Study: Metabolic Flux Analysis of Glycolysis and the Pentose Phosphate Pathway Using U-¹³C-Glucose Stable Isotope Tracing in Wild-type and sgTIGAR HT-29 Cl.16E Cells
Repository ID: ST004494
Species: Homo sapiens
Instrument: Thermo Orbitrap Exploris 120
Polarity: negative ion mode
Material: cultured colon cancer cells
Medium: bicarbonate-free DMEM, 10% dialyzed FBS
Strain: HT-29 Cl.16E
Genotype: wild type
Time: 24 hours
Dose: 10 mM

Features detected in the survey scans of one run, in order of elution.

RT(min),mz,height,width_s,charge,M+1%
3.56,155.9111,5.8e5,2,-,-
3.56,171.0775,2.6e5,6,-,-
3.57,151.0626,1.7e6,1,-,-
3.57,96.9221,5.8e5,4,-,-
3.57,102.0197,4.2e5,4,-,-
3.57,150.0593,1.1e6,1,-,-
3.57,80.9652,5.6e5,3,-,-
3.57,221.0589,2.6e5,4,-,-
3.57,312.9083,2.2e5,4,-,-
3.58,96.9696,1.0e6,5,-,-
3.58,104.0353,6.2e5,2,-,-
3.58,98.0248,5.1e5,6,-,-
3.58,145.0619,4.8e5,8,-,-
3.58,258.9211,2.6e5,4,-,-
3.58,120.0487,1.8e6,1,-,-
3.58,155.9111,1.1e6,1,-,-
3.58,130.0874,9.3e5,4,-,-
3.59,162.8391,2.0e6,2,-,-
3.59,116.0354,1.8e6,3,1,12
3.59,160.8420,1.8e6,2,-,-
3.59,76.0315,1.2e6,3,-,-
3.59,135.8948,1.1e6,5,-,-
3.59,78.9591,6.6e5,8,-,-
3.59,201.0710,4.0e5,10,-,-
3.59,142.0510,4.0e5,10,-,-
3.59,87.0555,3.1e5,2,-,-
3.59,290.0497,2.8e5,4,-,-
3.59,314.1360,2.2e5,3,-,-
3.59,150.0593,1.4e6,2,-,-
3.59,324.0303,7.6e5,5,-,-
3.59,100.0315,6.0e5,2,-,-
3.59,168.9894,4.8e5,12,-,-
3.59,193.0264,3.4e5,5,-,-
3.59,134.8836,2.7e5,5,-,-
3.59,72.0455,2.0e5,6,-,-
3.60,120.0488,1.7e6,2,-,-
3.60,276.9316,6.6e5,4,-,-
3.60,158.9391,5.9e5,5,-,-
3.60,86.0522,4.6e5,2,-,-
3.60,114.9195,2.4e5,10,-,-
3.60,221.0600,2.4e5,4,-,-
3.60,319.0065,8.3e5,4,1,15
3.60,182.9300,8.0e5,1,-,-
3.60,174.8609,4.3e5,5,-,-
3.60,91.0311,2.8e5,3,-,-
3.60,306.0766,2.6e5,5,-,-
3.60,519.0960,2.4e5,3,-,-
3.60,227.0221,2.2e5,4,-,-
3.60,361.0071,2.0e5,2,-,-
3.60,164.8379,1.1e6,4,-,-
3.60,288.0536,8.9e5,4,-,-
3.60,271.0394,6.9e5,5,-,-
3.60,483.1193,5.8e5,2,-,-
3.60,297.0964,5.0e5,3,-,-
3.60,191.0197,4.1e5,3,-,-
3.60,129.8930,4.1e5,7,-,-
3.60,182.8616,2.7e5,6,-,-
3.60,132.0125,2.5e5,8,-,-
3.60,282.0335,2.4e5,4,-,-
3.60,299.0935,2.1e5,2,-,-
3.60,318.0101,2.0e5,5,-,-
3.61,295.0897,1.3e6,3,-,-
3.61,283.0298,7.9e5,5,-,-
3.61,211.0726,3.7e5,8,-,-
3.61,477.0991,3.6e5,2,-,-
3.61,456.1925,3.6e5,2,-,-
3.61,482.1234,3.5e5,2,-,-
3.61,144.8697,3.4e5,8,-,-
3.61,447.1623,3.1e5,2,-,-
3.61,130.0510,2.5e5,8,-,-
3.61,366.0309,2.4e5,2,-,-
3.61,176.8594,2.4e5,4,-,-
3.61,286.1039,2.2e5,3,-,-
3.61,157.9082,2.0e6,4,1,12
3.61,194.9058,1.8e6,2,-,-
3.61,96.9221,9.8e5,4,-,-
3.61,210.8423,9.5e5,4,-,-
3.61,367.0271,8.1e5,2,1,14
3.61,156.9122,6.3e5,7,-,-
3.61,297.0868,4.9e5,2,-,-
3.61,262.1231,4.1e5,4,-,-
3.61,146.8668,3.8e5,7,-,-
3.61,219.8454,3.2e5,2,-,-
3.61,292.0797,2.9e5,2,-,-
3.61,195.9058,2.8e5,2,-,-
3.61,91.0311,2.6e5,5,-,-
3.61,182.8566,2.5e5,2,-,-
3.61,299.0303,2.3e5,3,-,-
3.61,286.7720,2.1e5,6,-,-
3.62,166.8366,1.5e6,3,-,-
3.62,283.0808,1.3e6,5,-,-
3.62,229.0934,1.3e6,2,-,-
3.62,285.0015,7.6e5,2,-,-
3.62,150.8866,7.0e5,2,-,-
3.62,180.8596,6.1e5,5,-,-
3.62,152.8837,5.9e5,5,-,-
3.62,348.1031,5.4e5,1,-,-
3.62,177.8600,4.9e5,5,-,-
3.62,272.7950,4.3e5,4,-,-
3.62,178.8588,4.1e5,5,-,-
3.62,257.8192,3.7e5,2,-,-
3.62,348.9328,3.6e5,2,-,-
3.62,169.8315,3.6e5,3,-,-
3.62,255.8220,3.4e5,2,-,-
3.62,140.0830,3.3e5,3,-,-
3.62,117.0661,3.3e5,7,-,-
3.62,166.9838,3.1e5,2,-,-
3.62,203.0673,3.0e5,4,-,-
3.62,203.1312,2.9e5,2,-,-
3.62,111.0200,2.7e5,7,-,-
3.62,520.6034,2.7e5,4,-,-
3.62,179.8601,2.6e5,4,-,-
3.62,221.8425,2.5e5,2,-,-
3.62,345.9329,2.0e5,2,-,-
3.62,268.8009,2.0e6,4,-,-
3.62,114.0561,1.8e6,5,1,10
3.62,270.7980,1.4e6,4,-,-
3.62,266.8039,1.1e6,4,-,-
3.62,116.0717,1.0e6,8,-,-
3.62,247.1041,8.5e5,5,-,-
3.62,208.8453,6.4e5,4,-,-
3.62,184.0728,5.4e5,2,-,-
3.62,212.8394,5.4e5,4,-,-
3.62,285.0778,4.7e5,6,-,-
3.62,502.6325,4.0e5,3,-,-
3.62,326.7596,3.6e5,4,-,-
3.62,200.8062,3.6e5,2,-,-
3.62,518.6064,3.0e5,4,-,-
3.62,342.9339,2.9e5,2,-,-
3.62,170.8294,2.7e5,3,-,-
3.62,386.7152,2.5e5,2,-,-
3.62,318.9798,2.4e5,11,-,-
3.62,154.8808,2.2e5,4,-,-
3.62,234.7987,2.1e5,2,-,-
3.62,346.9316,2.1e5,2,-,-
3.62,828.3678,2.0e5,4,-,-
3.63,119.0729,8.4e5,12,-,-
3.63,118.0695,6.6e5,10,-,-
3.63,204.0707,5.2e5,2,-,-
3.63,134.0473,4.6e5,14,-,-
3.63,160.0445,4.3e5,2,-,-
3.63,281.2486,4.0e5,11,1,29
3.63,175.0635,3.7e5,2,-,-
3.63,172.8301,3.6e5,3,-,-
3.63,504.6296,3.6e5,2,-,-
3.63,236.7994,3.3e5,1,-,-
3.63,159.0412,3.3e5,2,-,-
3.63,810.3964,3.2e5,3,-,-
3.63,574.5681,2.8e5,3,-,-
3.63,253.0929,2.7e5,4,-,-
3.63,234.8023,2.5e5,2,-,-
3.63,232.8018,2.5e5,1,-,-
3.63,221.0456,2.5e5,5,-,-
3.63,253.2173,2.5e5,11,-,-
3.63,147.0452,2.5e5,10,-,-
3.63,460.6479,2.3e5,4,-,-
3.63,161.0478,2.2e5,2,-,-
3.63,446.6709,2.2e5,3,-,-
3.63,138.8901,2.1e5,5,-,-
3.63,233.7997,2.1e5,2,-,-
3.63,458.6508,2.1e5,3,-,-
3.63,808.3999,2.1e5,4,-,-
3.63,174.8291,2.1e5,1,-,-
3.63,564.5852,2.0e5,2,-,-
3.63,120.0488,1.7e6,2,-,-
3.63,153.8686,1.2e6,2,-,-
3.63,84.9512,1.2e6,4,-,-
3.63,76.0315,9.5e5,2,-,-
3.63,147.0493,9.2e5,2,-,-
3.63,170.8333,6.3e5,5,-,-
3.63,168.8363,5.4e5,3,-,-
3.63,444.6737,4.0e5,2,-,-
3.63,560.5911,3.8e5,2,-,-
3.63,442.6768,3.2e5,3,-,-
3.63,328.7566,3.1e5,3,-,-
3.63,102.0382,3.0e5,2,-,-
3.63,284.7749,2.8e5,5,-,-
3.63,98.9491,2.8e5,6,-,-
3.63,105.0388,2.4e5,2,-,-
3.63,107.0454,2.4e5,2,-,-
3.63,516.6092,2.4e5,3,-,-
3.63,206.0775,2.3e5,1,-,-
3.63,189.8614,2.0e5,4,-,-
3.64,132.9002,1.0e6,5,-,-
3.64,112.9225,8.5e5,12,-,-
3.64,74.0240,8.1e5,4,-,-
3.64,812.3938,2.7e5,3,-,-
3.64,558.5941,2.0e5,4,-,-
3.64,164.0717,1.2e6,7,-,-
3.64,155.8656,1.1e6,3,-,-
3.64,116.9286,8.9e5,7,-,-
3.64,283.2643,5.5e5,13,-,-
3.64,576.5650,3.8e5,3,-,-
3.64,562.5882,3.2e5,3,-,-
3.64,183.9309,2.7e5,4,-,-
3.64,500.6356,2.7e5,3,-,-
3.64,324.7626,2.2e5,3,-,-
3.65,130.0874,1.2e6,7,1,8
3.65,201.8020,4.0e5,4,-,-
3.65,121.9440,3.6e5,2,-,-
3.65,114.9207,3.4e5,14,-,-
3.65,144.8664,3.3e5,3,-,-
3.65,578.5621,3.0e5,4,-,-
3.65,146.8635,2.7e5,4,-,-
3.65,209.1547,3.0e5,16,-,-
3.65,295.8199,2.1e5,3,-,-
3.66,184.9272,9.2e5,4,-,-
3.66,88.0404,3.5e5,2,-,-
3.67,146.9660,1.1e6,2,-,-
3.67,153.8687,1.0e6,1,-,-
3.67,255.2330,8.7e5,35,1,25
3.67,255.8221,4.6e5,2,-,-
3.67,119.9470,1.4e6,3,-,-
3.67,219.8454,5.7e5,2,-,-
3.67,257.8191,4.7e5,2,-,-
3.67,221.8425,3.2e5,2,-,-
3.67,309.9411,2.7e5,1,-,-
3.67,259.8162,2.4e5,2,-,-
3.68,121.9441,5.9e5,2,-,-
3.69,114.0561,1.4e6,2,-,-
3.69,116.9725,8.7e5,2,-,-
3.69,108.9020,3.8e5,2,-,-
3.69,129.0387,3.7e5,4,-,-
3.69,436.0717,2.1e5,2,-,-
3.69,367.1053,1.3e6,2,1,13
3.69,377.1458,6.9e5,2,-,-
3.69,168.9894,3.7e5,22,-,-
3.69,118.9695,2.9e5,2,-,-
3.69,110.8990,2.1e5,3,-,-
3.69,221.0457,2.0e5,2,-,-
3.69,72.9931,2.0e5,2,-,-
3.70,118.0510,1.8e6,1,-,-
3.70,71.0139,7.8e5,1,-,-
3.70,372.1220,5.6e5,2,-,-
3.70,88.0404,3.4e5,5,-,-
3.70,366.1088,2.6e5,2,-,-
3.70,248.0718,2.2e5,2,-,-
3.70,389.0852,1.6e6,1,1,7
3.70,317.1178,1.6e6,2,-,-
3.70,179.0561,1.5e6,2,1,9
3.70,413.1159,1.0e6,1,-,-
3.70,112.9856,7.1e5,2,-,-
3.70,75.0088,5.4e5,2,-,-
3.70,85.0043,5.0e5,10,-,-
3.70,394.1018,4.4e5,1,-,-
3.70,278.1180,4.2e5,1,-,-
3.70,316.1214,4.1e5,2,-,-
3.70,407.0958,3.2e5,1,-,-
3.70,313.1044,2.9e5,2,-,-
3.70,311.0977,2.9e5,2,-,-
3.70,83.0251,2.9e5,7,-,-
3.71,201.0255,1.1e6,11,-,-
3.71,164.0717,7.7e5,6,-,-
3.71,455.1629,7.4e5,1,-,-
3.71,119.0350,6.1e5,3,-,-
3.71,154.0623,4.7e5,3,-,-
3.71,286.1038,4.7e5,1,-,-
3.71,333.0776,3.8e5,2,-,-
3.71,161.0455,3.3e5,2,1,17
3.71,73.0295,3.0e5,15,-,-
3.71,211.0726,2.9e5,2,-,-
3.71,184.0729,2.9e5,3,-,-
3.71,449.1430,2.6e5,1,-,-
3.71,302.0636,2.5e5,1,-,-
3.71,275.1080,2.5e5,1,-,-
3.71,143.0350,2.2e5,3,-,-
3.71,410.9030,2.0e5,6,-,-
3.71,90.0188,7.7e5,3,-,-
3.71,101.0244,7.0e5,3,-,-
3.71,100.0306,6.4e5,2,-,-
3.71,87.0273,5.5e5,2,-,-
3.71,269.0794,5.0e5,2,-,-
3.71,371.1597,4.0e5,2,-,-
3.71,102.0463,2.9e5,2,-,-
3.71,87.0088,2.5e5,4,-,-
3.71,130.0421,2.1e5,2,-,-
3.72,167.0657,1.7e6,4,-,-
3.72,71.0139,1.1e6,2,1,7
3.72,113.0244,1.1e6,1,1,6
3.72,149.0551,9.5e5,3,-,-
3.72,136.0518,8.5e5,3,-,-
3.72,76.0396,7.3e5,2,-,-
3.72,85.0295,6.0e5,3,-,-
3.72,131.0445,2.9e5,2,-,-
3.72,183.0606,2.7e5,1,-,-
3.72,77.0155,2.3e5,2,-,-
3.72,131.0350,2.1e5,3,-,-
3.72,114.0561,1.2e6,1,-,-
3.72,117.0379,2.3e5,3,-,-
3.73,132.9464,1.1e6,3,-,-
3.73,113.0245,8.3e5,2,1,8
3.74,238.9939,1.2e6,1,-,-
3.74,172.0009,2.0e5,3,-,-
3.76,822.7813,2.1e5,7,-,-
3.77,524.8544,8.0e5,7,-,-
3.77,232.9207,2.3e5,7,-,-
3.77,328.9005,2.0e6,7,-,-
3.77,330.8979,1.0e6,7,-,-
3.77,134.9434,9.6e5,7,-,-
3.77,918.7603,3.6e5,7,-,-
3.77,142.9752,3.5e5,4,-,-
3.77,1016.7368,2.1e5,6,-,-
3.77,649.8504,2.0e5,7,-,-
3.78,152.9959,9.9e5,2,-,-
3.78,332.8959,2.3e5,2,-,-
3.78,240.9921,2.1e5,9,-,-
3.78,622.8313,8.9e5,7,1,26
3.78,156.0060,7.8e5,3,-,-
3.78,526.8518,5.5e5,7,-,-
3.78,818.7855,5.4e5,7,-,-
3.78,352.9299,2.4e5,2,-,-
3.79,916.7622,3.5e5,7,-,-
3.79,984.7388,2.5e5,7,-,-
3.79,312.9325,2.4e5,7,-,-
3.79,632.8996,7.2e5,9,-,-
3.79,436.9458,6.8e5,10,-,-
3.79,631.9052,3.7e5,9,-,-
3.79,533.9283,3.1e5,9,-,-
3.80,720.8085,7.2e5,6,-,-
3.80,982.7401,6.7e5,7,-,-
3.80,1040.7817,5.8e5,6,-,-
3.80,396.9794,3.2e5,8,-,-
3.80,788.7847,2.9e5,7,-,-
3.80,89.0244,1.3e6,5,-,-
3.80,588.8340,1.2e6,8,-,-
3.80,158.9950,7.1e5,4,-,-
3.80,729.8823,2.7e5,6,-,-
3.81,828.8539,5.1e5,7,-,-
3.81,820.7833,4.3e5,7,-,-
3.81,142.9752,3.7e5,4,-,-
3.81,299.0025,3.2e5,7,-,-
3.81,257.9694,2.6e5,4,-,-
3.81,256.9721,2.1e5,4,-,-
3.81,784.7880,1.7e6,7,-,-
3.81,454.9176,9.1e5,6,1,16
3.81,408.9113,8.4e5,8,-,-
3.81,980.7416,8.0e5,7,1,33
3.81,453.8964,2.0e5,5,-,-
3.82,630.9019,1.9e6,9,-,-
3.82,426.8774,1.4e6,7,1,11
3.82,688.8089,1.0e6,8,-,-
3.82,748.8488,1.0e6,6,1,22
3.82,310.9344,8.7e5,8,-,-
3.82,552.8944,8.6e5,5,1,16
3.82,826.8560,7.8e5,8,-,-
3.82,604.8654,5.6e5,7,-,-
3.82,722.8059,5.2e5,7,-,-
3.82,82.7619,4.2e5,6,-,-
3.82,490.8570,3.6e5,7,-,-
3.82,508.8867,3.3e5,2,-,-
3.82,338.9291,3.1e5,6,-,-
3.82,687.8140,3.0e5,7,-,-
3.82,690.8074,2.4e5,7,-,-
3.82,626.8270,2.3e5,7,-,-
3.82,1042.7808,2.1e5,5,-,-
3.82,335.9296,2.0e5,3,-,-
3.82,650.8715,1.1e6,6,-,-
3.82,846.8262,8.5e5,6,-,-
3.82,71.8755,8.2e5,6,-,-
3.82,730.8769,6.6e5,8,-,-
3.82,230.9234,5.6e5,7,-,-
3.82,436.9061,3.0e5,6,-,-
3.82,139.9756,2.9e5,3,-,-
3.82,730.8371,2.1e5,2,-,-
3.82,724.8042,2.0e5,5,-,-
3.82,329.9039,2.0e5,2,-,-
3.83,532.9249,1.7e6,10,-,-
3.83,203.0866,1.1e6,7,-,-
3.83,156.0059,8.7e5,1,-,-
3.83,1038.7833,7.9e5,6,1,33
3.83,506.8882,7.3e5,8,-,-
3.83,944.8034,4.8e5,5,-,-
3.83,883.7685,3.9e5,5,-,-
3.83,72.0975,3.3e5,5,-,-
3.83,1022.8090,2.7e5,4,-,-
3.83,606.8622,2.7e5,5,-,-
3.83,926.8311,2.7e5,6,-,-
3.83,82.9839,2.0e5,6,-,-
3.83,728.8790,1.4e6,9,-,-
3.83,356.9410,6.6e5,7,-,-
3.83,924.8325,4.3e5,7,-,-
3.83,494.9566,3.1e5,6,-,-
3.83,983.7432,2.0e5,6,-,-
3.83,534.9226,5.3e5,9,-,-
3.83,201.0710,5.1e5,7,-,-
3.83,785.7912,3.5e5,7,-,-
3.83,651.8757,2.3e5,6,-,-
3.84,882.7648,1.4e6,7,-,-
3.84,786.7861,1.0e6,7,-,-
3.84,884.7631,9.6e5,7,1,21
3.84,410.9096,2.9e5,5,-,-
3.84,547.9137,2.2e5,2,-,-
3.84,589.8373,2.0e5,6,-,-
3.84,686.8109,1.9e6,8,-,-
3.84,156.0059,1.5e6,1,-,-
3.84,590.8319,5.2e5,9,-,-
3.84,446.9269,3.0e5,2,-,-
3.84,544.9037,2.9e5,2,-,-
3.84,689.8124,2.2e5,7,-,-
3.84,740.8578,2.2e5,3,-,-
